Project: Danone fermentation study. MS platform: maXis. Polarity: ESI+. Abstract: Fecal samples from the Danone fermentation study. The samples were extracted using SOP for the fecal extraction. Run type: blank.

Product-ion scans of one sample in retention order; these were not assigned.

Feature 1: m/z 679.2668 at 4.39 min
195.0361, int 32 / 337.1013, int 548 / 338.1041, int 96 / 365.1347, int 1000 / 366.1093, int 52 / 366.1385, int 206 / 377.9649, int 31 / 518.7164, int 31.

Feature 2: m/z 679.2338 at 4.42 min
215.0258, int 33 / 336.9886, int 38 / 337.1035, int 483 / 338.1088, int 96 / 339.1100, int 33 / 365.0781, int 32 / 365.1338, int 1000 / 366.1354, int 329 / 367.1461, int 36.

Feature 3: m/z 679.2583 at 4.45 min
133.9731, int 36 / 165.0841, int 32 / 337.1024, int 424 / 338.1057, int 132 / 365.1345, int 1000 / 366.0533, int 37 / 366.1405, int 263 / 490.9302, int 36 / 532.5782, int 52 / 611.8879, int 39.

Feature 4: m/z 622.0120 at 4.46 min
167.0344, int 692 / 245.9403, int 616 / 246.1020, int 616 / 311.1546, int 616 / 331.9523, int 769 / 337.1015, int 769 / 365.0394, int 923 / 378.9463, int 616 / 437.0446, int 641 / 475.9816, int 667 / 489.1013, int 641 / 497.0747, int 616 / 512.5441, int 667 / 534.9883, int 667 / 535.1025, int 692 / 540.0128, int 641 / 542.0093, int 795 / 544.1872, int 718 / 552.5530, int 898 / 558.0101, int 1000 / 599.8246, int 898 / 602.4812, int 821.

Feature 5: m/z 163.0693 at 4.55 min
100.9907, int 134 / 105.0331, int 1000 / 106.0404, int 238 / 113.9666, int 213 / 143.9993, int 195 / 147.0423, int 220 / 147.0695, int 104 / 151.0458, int 146.

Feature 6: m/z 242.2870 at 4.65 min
85.1013, int 68 / 109.9624, int 66 / 170.9131, int 44 / 180.9831, int 46 / 185.0824, int 85 / 194.1112, int 87 / 231.0576, int 98 / 242.2843, int 1000.

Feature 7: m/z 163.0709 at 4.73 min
105.0327, int 1000 / 140.0290, int 422 / 143.0047, int 350 / 144.9940, int 237.

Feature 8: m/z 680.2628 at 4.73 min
149.0551, int 30 / 151.0067, int 33 / 187.0389, int 41 / 276.8606, int 33 / 278.8756, int 31 / 337.1043, int 652 / 338.1183, int 100 / 365.0623, int 58 / 365.1337, int 1000 / 366.1373, int 169 / 367.1429, int 42 / 401.0271, int 37 / 447.0551, int 37 / 593.8148, int 31.

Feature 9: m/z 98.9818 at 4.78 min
80.9706, int 77 / 87.0048, int 58 / 98.9835, int 1000.

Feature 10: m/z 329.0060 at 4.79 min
81.0661, int 56 / 82.0025, int 89 / 98.9823, int 1000 / 105.0325, int 124 / 118.9198, int 74 / 135.0023, int 80 / 149.0585, int 737 / 163.0719, int 62 / 172.9528, int 65 / 174.9859, int 284 / 175.9923, int 62 / 176.9966, int 112 / 197.0132, int 104 / 246.8615, int 121 / 252.9922, int 154 / 254.9973, int 71 / 289.9066, int 83 / 301.0897, int 53 / 317.0403, int 77 / 318.8916, int 68 / 325.0704, int 118 / 327.2092, int 62.

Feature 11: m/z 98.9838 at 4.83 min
80.9689, int 65 / 87.0017, int 69 / 98.9842, int 1000.

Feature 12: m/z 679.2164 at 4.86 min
337.1039, int 475 / 338.1116, int 83 / 365.1365, int 1000 / 366.1412, int 211.
